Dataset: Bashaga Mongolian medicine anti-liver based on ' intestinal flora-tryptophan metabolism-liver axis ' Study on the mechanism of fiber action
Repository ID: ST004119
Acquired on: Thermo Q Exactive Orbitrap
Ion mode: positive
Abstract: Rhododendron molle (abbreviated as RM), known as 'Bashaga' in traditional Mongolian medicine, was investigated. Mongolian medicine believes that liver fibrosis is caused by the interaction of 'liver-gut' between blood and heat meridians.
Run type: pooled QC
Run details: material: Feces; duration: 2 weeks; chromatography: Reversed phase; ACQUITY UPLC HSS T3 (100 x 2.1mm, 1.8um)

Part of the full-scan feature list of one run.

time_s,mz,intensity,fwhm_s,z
733,538.3888,7.3e5,15,-
733,461.2360,3.2e5,17,-
733,140.9853,2.6e5,19,-
733,167.9865,2.4e5,58,-
733,514.3224,2.3e5,49,-
733,422.2749,2.1e5,38,-
733,130.5335,2.0e5,21,-
733,111.0248,2.0e5,15,-
733,115.9645,1.9e5,36,-
733,210.1572,1.8e5,24,-
733,184.0177,1.6e5,11,-
735,107.9673,2.1e6,94,-
735,132.0354,1.1e6,28,-
735,579.4594,1.1e6,13,-
735,130.1548,8.6e5,45,-
735,100.5105,7.7e5,51,-
735,600.4149,7.0e5,13,1
735,142.9869,4.7e5,17,-
735,145.9807,3.2e5,19,-
735,142.9913,3.2e5,32,-
735,244.9979,2.9e5,34,-
735,188.9789,2.9e5,30,-
735,103.9559,2.6e5,11,-
735,143.9591,2.1e5,17,-
735,137.0251,1.6e5,19,-
738,112.0510,1.4e6,9,-
738,628.1945,7.3e5,9,-
738,174.1279,3.0e5,19,-
740,413.3414,5.8e5,17,-
742,200.2280,2.1e6,62,-
742,263.2371,1.6e6,8,-
742,110.5222,6.6e5,34,-
742,403.3575,6.0e5,8,-
742,245.2258,5.4e5,6,-
742,721.3245,3.8e5,28,-
742,663.3559,3.3e5,15,-
742,443.2981,2.9e5,11,-
742,398.3864,2.9e5,21,-
742,617.2779,2.7e5,32,-
742,309.2426,2.7e5,11,-
742,716.4419,2.4e5,13,-
742,392.3845,2.3e5,13,-
742,100.0145,2.2e5,15,-
742,649.3777,2.0e5,19,-
744,423.3622,2.3e6,8,1
744,243.0025,7.6e5,43,-
744,399.3259,2.8e5,13,-
744,301.1624,2.3e5,28,-
744,341.2300,2.2e5,17,-
744,144.1384,1.8e5,17,-
744,243.0840,1.6e5,26,-
746,385.3466,2.2e6,15,1
746,101.0351,3.5e5,28,-
746,531.4073,3.4e5,9,-
746,494.8119,2.7e5,32,-
746,499.3737,1.9e5,17,-
746,417.3362,1.8e5,11,-
746,735.4643,1.6e5,8,-
746,228.2325,1.6e5,15,-
748,401.3417,1.5e6,9,-
748,312.3262,1.5e6,9,-
748,589.4828,1.3e6,23,1
748,112.5201,1.1e6,34,-
748,553.3901,9.6e5,9,-
748,630.4785,8.8e5,23,-
748,397.3832,7.3e5,26,-
748,628.5508,6.9e5,9,-
748,411.3261,6.8e5,8,-
748,285.2422,6.8e5,9,-
748,617.4752,5.7e5,28,-
748,133.0332,5.0e5,17,-
748,597.4492,4.8e5,17,-
748,140.0820,4.8e5,38,-
748,423.2520,4.8e5,8,-
748,443.3519,4.6e5,11,-
748,485.3602,4.2e5,6,-
748,185.9891,2.9e5,13,-
748,113.5189,2.8e5,26,-
748,205.1225,2.5e5,8,-
748,217.1955,1.9e5,11,-
750,132.0354,9.0e5,23,-
750,111.5195,7.5e5,64,-
750,151.1116,1.4e5,19,-
750,476.2551,1.4e5,30,-
750,559.2362,1.4e5,15,-
752,559.5175,1.4e6,21,1
752,356.3522,6.7e5,6,-
752,423.3253,6.2e5,15,-
752,599.4095,5.7e5,8,-
752,620.5245,2.6e5,17,-
752,211.0104,1.9e5,19,-
752,626.4842,1.8e5,13,-
752,633.4537,1.7e5,17,-
752,626.4470,1.7e5,15,-
752,848.6303,1.4e5,24,-
755,369.3518,2.2e6,15,1
755,537.5358,8.9e5,32,1
755,121.0237,5.3e5,49,-
755,570.5456,2.6e5,13,-
755,598.4519,1.9e5,15,-
755,649.5018,1.8e5,17,-
755,556.3120,1.7e5,21,-
757,465.3708,1.0e6,11,-
757,284.9110,9.9e5,30,-
757,112.0510,8.0e5,9,-
757,125.0841,7.6e5,13,-
757,133.5303,5.3e5,34,-
757,279.1594,2.7e5,9,-
757,325.9376,2.7e5,41,-
757,461.3625,2.1e5,13,-
757,441.3732,2.1e5,13,-
757,619.4907,2.0e5,9,-
759,685.4939,4.7e5,9,-
759,255.2109,3.5e5,13,-
759,286.9065,3.4e5,30,-
759,542.3810,2.4e5,6,-
759,141.9588,1.8e5,15,-
759,650.5351,1.3e5,13,-
761,112.5202,5.6e5,15,-
761,615.4967,3.1e5,23,1
761,128.9511,1.7e5,17,-
761,690.4034,1.5e5,15,-
761,335.1232,1.5e5,13,-
763,130.1545,8.5e5,38,-
763,121.0652,1.3e5,11,-
765,397.3469,2.3e6,9,1
765,371.3158,1.1e6,9,-
765,614.4483,1.7e5,15,-
765,615.7894,1.7e5,15,-
767,277.9222,9.4e5,56,-
767,411.3625,7.5e5,13,1
767,383.3679,4.1e5,15,-
767,130.1518,3.6e5,13,-
767,445.8348,3.6e5,17,-
767,532.8552,3.1e5,47,-
767,150.1028,2.3e5,15,-
767,167.0930,2.1e5,13,-
767,439.3212,2.1e5,11,-
767,530.8127,1.8e5,17,-
769,584.2630,1.7e6,6,-
769,647.4278,6.6e5,9,-
769,257.2266,3.0e5,6,-
769,709.5145,1.9e5,11,-
772,585.2695,1.3e6,6,-
772,407.3673,5.7e5,11,-
772,664.4568,4.0e5,15,-
774,585.4270,1.7e6,9,-
774,583.4151,1.5e6,9,-
774,612.4170,1.1e6,9,-
774,613.4229,9.7e5,9,-
774,435.3239,7.2e5,9,-
774,566.4120,5.3e5,9,-
774,413.3419,4.8e5,7,-
774,629.4193,4.7e5,9,-
774,628.4112,3.0e5,26,-
